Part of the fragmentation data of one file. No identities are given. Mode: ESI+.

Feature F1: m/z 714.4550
385.1798, int 5; 371.1644, int 9; 185.0782, int 3; 184.0744, int 100; 107.9675, int 10; 102.1284, int 38; 83.0614, int 3; 59.0609, int 4; 57.0709, int 4

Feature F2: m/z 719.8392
288.9247, int 8; 226.9534, int 7; 220.9358, int 3; 184.0744, int 22; 158.9653, int 27; 102.1284, int 8; 98.9626, int 4; 90.9772, int 100

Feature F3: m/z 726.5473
288.9247, int 8; 226.9534, int 7; 220.9358, int 3; 184.0744, int 22; 158.9653, int 27; 117.9608, int 3; 102.1284, int 8; 99.9874, int 7; 98.9626, int 4; 90.9772, int 100; 84.9603, int 88; 58.9613, int 3

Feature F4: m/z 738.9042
288.9247, int 8; 226.9534, int 7; 220.9358, int 3; 184.0744, int 22; 158.9653, int 27; 102.1284, int 8; 90.9772, int 100

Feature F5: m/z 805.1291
689.2197, int 28; 527.1649, int 78; 383.1183, int 5; 366.1122, int 10; 365.1089, int 100; 325.1154, int 7; 203.0536, int 18; 163.0612, int 18; 148.0611, int 7; 145.0502, int 5; 90.0556, int 4; 85.0291, int 10

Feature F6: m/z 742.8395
288.9247, int 8; 220.9358, int 3; 158.9653, int 27; 117.9608, int 3; 99.9874, int 10; 97.9697, int 12; 90.9772, int 100; 84.9603, int 88; 58.9613, int 3

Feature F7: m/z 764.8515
226.9534, int 7; 158.9653, int 27; 90.9772, int 100

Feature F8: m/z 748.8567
288.9247, int 8; 226.9534, int 7; 220.9358, int 3; 184.0744, int 22; 158.9653, int 27; 102.1284, int 8; 98.9626, int 4; 90.9772, int 100

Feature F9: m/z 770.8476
288.9247, int 8; 226.9534, int 7; 220.9358, int 3; 158.9653, int 27; 117.9608, int 3; 99.9874, int 10; 97.9697, int 12; 90.9772, int 100; 84.9603, int 88; 58.9613, int 3

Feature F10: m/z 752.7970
288.9247, int 8; 226.9534, int 7; 220.9358, int 3; 184.0744, int 22; 158.9653, int 27; 98.9626, int 4; 90.9772, int 100; 84.9603, int 88

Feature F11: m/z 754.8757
288.9247, int 8; 226.9534, int 7; 220.9358, int 3; 158.9653, int 27; 117.9608, int 3; 99.9874, int 10; 97.9697, int 12; 90.9772, int 100; 84.9603, int 88; 58.9613, int 3

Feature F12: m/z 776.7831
220.9358, int 4; 184.0744, int 25; 117.9608, int 4; 99.9874, int 12; 97.9697, int 13; 84.9603, int 100; 58.9613, int 4

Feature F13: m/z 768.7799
288.9247, int 8; 226.9534, int 7; 220.9358, int 3; 184.0744, int 22; 158.9653, int 27; 90.9772, int 100; 84.9603, int 88

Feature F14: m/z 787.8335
288.9247, int 8; 220.9358, int 3; 184.0744, int 22; 158.9653, int 27; 117.9608, int 3; 99.9874, int 10; 97.9697, int 12; 90.9772, int 100; 84.9603, int 88; 58.9613, int 3

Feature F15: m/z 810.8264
288.9247, int 8; 220.9358, int 3; 158.9653, int 27; 117.9608, int 3; 99.9874, int 10; 97.9697, int 12; 90.9772, int 100; 84.9603, int 88; 58.9613, int 3

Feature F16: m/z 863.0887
851.2764, int 7; 689.2197, int 28; 527.1649, int 78; 383.1183, int 5; 366.1122, int 10; 365.1089, int 100; 325.1154, int 7; 203.0536, int 18; 163.0612, int 18; 148.0611, int 7; 145.0502, int 5; 90.0556, int 4; 85.0291, int 10

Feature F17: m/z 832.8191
288.9247, int 8; 226.9534, int 7; 220.9358, int 3; 184.0744, int 22; 158.9653, int 27; 102.1284, int 8; 90.9772, int 100

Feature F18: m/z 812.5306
288.9247, int 8; 226.9534, int 7; 220.9358, int 3; 184.0744, int 22; 158.9653, int 27; 102.1284, int 8; 99.9874, int 7; 98.9626, int 4; 90.9772, int 100; 84.9603, int 88

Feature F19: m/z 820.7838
288.9247, int 8; 226.9534, int 7; 220.9358, int 3; 184.0744, int 22; 158.9653, int 27; 102.1284, int 8; 90.9772, int 100

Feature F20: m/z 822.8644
288.9247, int 8; 226.9534, int 7; 220.9358, int 3; 184.0744, int 22; 158.9653, int 27; 102.1284, int 8; 90.9772, int 100

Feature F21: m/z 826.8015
288.9247, int 8; 226.9534, int 7; 220.9358, int 3; 184.0744, int 22; 158.9653, int 27; 102.1284, int 8; 90.9772, int 100

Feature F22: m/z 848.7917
288.9247, int 8; 226.9534, int 7; 220.9358, int 3; 184.0744, int 22; 158.9653, int 27; 102.1284, int 8; 90.9772, int 100

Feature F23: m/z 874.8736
288.9247, int 8; 226.9534, int 7; 220.9358, int 3; 184.0744, int 22; 158.9653, int 27; 102.1284, int 8; 90.9772, int 100

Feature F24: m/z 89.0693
86.0971, int 63; 81.0706, int 5; 64.9785, int 100; 64.0166, int 10

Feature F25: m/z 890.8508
877.7296, int 3; 288.9247, int 8; 226.9534, int 7; 220.9358, int 3; 184.0744, int 22; 158.9653, int 27; 102.1284, int 8; 90.9772, int 100

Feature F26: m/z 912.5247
903.7437, int 7; 877.7296, int 3; 288.9247, int 8; 226.9534, int 7; 220.9358, int 3; 184.0744, int 22; 158.9653, int 27; 117.9608, int 3; 102.1284, int 8; 99.9874, int 7; 98.9626, int 4; 90.9772, int 100; 84.9603, int 88; 58.9613, int 3

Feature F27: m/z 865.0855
851.2764, int 7; 689.2197, int 28; 527.1649, int 78; 383.1183, int 5; 366.1122, int 10; 365.1089, int 100; 325.1154, int 7; 203.0536, int 18; 163.0612, int 18; 148.0611, int 7; 90.0556, int 4

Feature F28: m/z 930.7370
929.2335, int 7; 903.7437, int 33; 877.7296, int 16; 808.5850, int 7; 782.5699, int 12; 780.5548, int 4; 760.5859, int 4; 385.1798, int 5; 371.1644, int 9; 185.0782, int 3; 184.0744, int 100; 102.1284, int 38; 83.0614, int 3; 59.0609, int 4; 57.0709, int 4

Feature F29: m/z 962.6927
903.7437, int 26; 877.7296, int 12; 782.5699, int 9; 385.1798, int 4; 158.9653, int 100; 64.9785, int 8

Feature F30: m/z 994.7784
903.7437, int 7; 877.7296, int 3; 288.9247, int 8; 226.9534, int 7; 220.9358, int 3; 184.0744, int 22; 158.9653, int 27; 102.1284, int 8; 90.9772, int 100

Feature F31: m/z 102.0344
98.9627, int 5; 84.9603, int 100

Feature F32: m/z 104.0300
99.9876, int 100; 98.9631, int 42; 86.0973, int 8; 71.0862, int 3; 58.9612, int 68; 57.0709, int 7

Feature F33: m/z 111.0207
100.9581, int 3; 99.9876, int 21; 98.9631, int 9; 84.9604, int 100; 58.9612, int 14

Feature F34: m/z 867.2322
851.2764, int 7; 689.2197, int 28; 527.1649, int 78; 383.1183, int 5; 366.1122, int 10; 365.1089, int 100; 325.1154, int 7; 203.0536, int 18; 163.0612, int 18; 148.0611, int 7; 145.0502, int 5; 90.0556, int 4; 85.0291, int 10

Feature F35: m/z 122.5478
117.9607, int 8; 115.9605, int 7; 99.9877, int 15; 98.9627, int 5; 84.9603, int 100; 58.9612, int 10

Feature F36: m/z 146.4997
117.9607, int 8; 99.9877, int 15; 98.9627, int 5; 90.9774, int 13; 84.9603, int 100; 58.9612, int 10

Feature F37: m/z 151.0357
119.9562, int 3; 117.9607, int 15; 115.9604, int 35; 100.9581, int 3; 99.9876, int 21; 98.9631, int 9; 84.9604, int 100; 58.9612, int 14

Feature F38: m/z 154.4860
152.9487, int 8; 119.9562, int 5; 117.9607, int 21; 115.9604, int 49; 113.9647, int 7; 102.9516, int 4; 100.9334, int 11; 99.9876, int 30; 97.9696, int 100; 58.9612, int 20; 56.9429, int 36

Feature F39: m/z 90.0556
90.0556, int 9; 85.0291, int 21; 82.9457, int 22; 80.9486, int 100

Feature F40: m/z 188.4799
156.8905, int 3; 152.9487, int 5; 119.9562, int 3; 117.9607, int 15; 115.9604, int 35; 113.9647, int 5; 100.9581, int 3; 99.9876, int 21; 98.9631, int 9; 84.9604, int 100; 58.9612, int 14

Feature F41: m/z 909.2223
851.2764, int 7; 689.2197, int 28; 527.1649, int 78; 383.1183, int 5; 366.1122, int 10; 365.1089, int 100; 325.1154, int 7; 203.0536, int 18; 163.0612, int 18; 148.0611, int 7; 145.0502, int 5; 90.0556, int 4; 85.0291, int 10

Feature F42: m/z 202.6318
185.9129, int 8; 155.9019, int 18; 110.0720, int 4; 89.0606, int 4; 84.9603, int 100; 84.0816, int 35; 70.0659, int 9

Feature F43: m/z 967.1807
851.2764, int 7; 689.2197, int 28; 527.1649, int 78; 383.1183, int 5; 366.1122, int 10; 365.1089, int 100; 325.1154, int 7; 203.0536, int 18; 163.0612, int 18; 148.0611, int 7; 90.0556, int 4; 85.0291, int 10

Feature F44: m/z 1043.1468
851.2764, int 5; 689.2195, int 22; 527.1649, int 73; 383.1177, int 4; 366.1123, int 10; 365.1088, int 100; 325.1153, int 9; 203.0536, int 15; 163.0612, int 20; 148.0612, int 7; 145.0502, int 7; 90.0556, int 3; 85.0291, int 13

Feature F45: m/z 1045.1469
851.2764, int 5; 689.2195, int 22; 527.1649, int 73; 383.1177, int 4; 366.1123, int 10; 365.1088, int 100; 325.1153, int 9; 203.0536, int 15; 163.0612, int 20; 148.0612, int 7; 145.0502, int 7; 90.0556, int 3; 85.0291, int 13

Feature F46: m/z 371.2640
204.8928, int 4; 156.8905, int 3; 152.9487, int 5; 119.9562, int 3; 117.9607, int 15; 115.9604, int 35; 99.9876, int 21; 98.9631, int 9; 84.9604, int 100; 58.9612, int 14

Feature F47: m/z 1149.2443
851.2764, int 5; 689.2195, int 22; 527.1649, int 73; 383.1177, int 4; 366.1123, int 10; 365.1088, int 100; 325.1153, int 9; 203.0536, int 15; 163.0612, int 20; 148.0612, int 7; 145.0502, int 7; 90.0556, int 3; 85.0291, int 13

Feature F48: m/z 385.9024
350.8970, int 4; 288.9242, int 8; 220.9353, int 4; 184.0743, int 80; 158.9653, int 40; 102.1284, int 18; 90.9774, int 100; 86.0972, int 7; 64.9787, int 4; 57.0711, int 3

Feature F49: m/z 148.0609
148.0612, int 53; 145.0502, int 57; 134.0461, int 7; 133.0633, int 3; 127.0395, int 18; 120.0664, int 16; 106.0506, int 8; 104.1079, int 9; 97.0293, int 5; 90.0556, int 27; 86.0973, int 4; 85.0291, int 100; 84.0449, int 6; 59.0736, int 4

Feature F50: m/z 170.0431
164.0643, int 3; 163.0612, int 100; 148.0611, int 37; 147.1139, int 4; 145.0502, int 27; 134.0463, int 6; 133.0628, int 3; 127.0396, int 5; 120.0664, int 12; 106.0506, int 7; 90.0556, int 22; 86.0974, int 5; 85.0291, int 55; 84.9605, int 8; 84.0447, int 4

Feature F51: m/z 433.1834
204.8928, int 6; 172.8637, int 5; 152.9487, int 8; 119.9562, int 5; 117.9607, int 21; 115.9604, int 49; 113.9647, int 7; 100.9581, int 3; 100.9334, int 11; 99.9876, int 30; 97.9696, int 100; 96.9620, int 4; 58.9612, int 20; 56.9429, int 36

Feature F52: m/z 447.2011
204.8928, int 4; 184.0745, int 15; 156.8905, int 3; 152.9487, int 5; 119.9562, int 3; 117.9607, int 15; 99.9876, int 21; 98.9631, int 9; 84.9604, int 100; 58.9612, int 14

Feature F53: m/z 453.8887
350.8970, int 4; 288.9242, int 8; 220.9353, int 4; 184.0743, int 80; 158.9653, int 40; 102.1284, int 18; 90.9774, int 100; 64.9787, int 4; 57.0711, int 3

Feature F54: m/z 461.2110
204.8928, int 4; 156.8905, int 3; 152.9487, int 5; 119.9562, int 3; 117.9607, int 15; 115.9604, int 35; 113.9647, int 5; 99.9876, int 21; 97.9696, int 71; 84.9604, int 100; 58.9612, int 14

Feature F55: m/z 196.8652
175.1200, int 4; 163.0612, int 77; 148.0612, int 27; 134.0461, int 3; 120.0664, int 8; 106.0506, int 4; 104.1079, int 5; 98.9196, int 6; 96.9225, int 19; 90.0556, int 14; 84.9604, int 4; 84.0817, int 4; 82.9457, int 23; 80.9486, int 100

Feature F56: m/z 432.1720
383.1177, int 4; 366.1123, int 10; 365.1088, int 100; 325.1153, int 9; 203.0536, int 15; 163.0612, int 20; 148.0612, int 7; 145.0502, int 7; 90.0556, int 3; 85.0291, int 13

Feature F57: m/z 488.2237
204.8928, int 4; 184.0745, int 15; 156.8905, int 3; 152.9487, int 5; 119.9562, int 3; 117.9607, int 15; 99.9876, int 21; 98.9631, int 9; 84.9604, int 100; 58.9612, int 14

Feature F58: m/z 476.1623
383.1177, int 4; 366.1123, int 10; 365.1088, int 100; 325.1153, int 9; 203.0536, int 15; 163.0612, int 20; 148.0612, int 7; 145.0502, int 7; 90.0556, int 3; 85.0291, int 13

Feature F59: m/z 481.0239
383.1177, int 4; 366.1123, int 10; 365.1088, int 100; 325.1153, int 9; 203.0536, int 15; 163.0612, int 20; 148.0612, int 7; 145.0502, int 7; 90.0556, int 3; 85.0291, int 13

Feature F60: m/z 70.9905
58.9612, int 100; 57.0709, int 10

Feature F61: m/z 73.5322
58.9612, int 100

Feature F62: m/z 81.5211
56.9430, int 100

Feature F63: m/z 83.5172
81.0708, int 3; 58.9612, int 100

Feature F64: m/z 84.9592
84.9604, int 100; 56.9429, int 26

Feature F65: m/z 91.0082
84.9604, int 100; 58.9612, int 14

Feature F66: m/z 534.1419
527.1649, int 73; 383.1177, int 4; 366.1123, int 10; 365.1088, int 100; 325.1153, int 9; 203.0536, int 15; 163.0612, int 20; 148.0612, int 7; 145.0502, int 7; 90.0556, int 3; 85.0291, int 13

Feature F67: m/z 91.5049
84.9604, int 100; 58.9612, int 14

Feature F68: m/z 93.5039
84.9604, int 100; 58.9612, int 14

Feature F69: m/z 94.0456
84.9604, int 100; 58.9612, int 14

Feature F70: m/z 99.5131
84.9604, int 100; 58.9612, int 14

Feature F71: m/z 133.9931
72.9876, int 5; 68.9942, int 100

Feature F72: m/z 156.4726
141.9601, int 4; 115.9604, int 49; 113.9646, int 5; 100.9333, int 13; 97.9697, int 100; 96.9620, int 6; 95.9743, int 3; 72.9377, int 4; 56.9429, int 42

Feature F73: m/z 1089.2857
851.2764, int 5; 689.2194, int 20; 527.1649, int 71; 383.1175, int 4; 366.1122, int 9; 365.1089, int 100; 325.1154, int 8; 203.0538, int 15; 163.0613, int 18; 148.0611, int 6; 145.0502, int 7; 85.0291, int 12

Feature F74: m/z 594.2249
527.1649, int 73; 383.1177, int 4; 366.1123, int 10; 365.1088, int 100; 325.1153, int 9; 203.0536, int 15; 163.0612, int 20; 148.0612, int 7; 145.0502, int 7; 90.0556, int 3; 85.0291, int 13
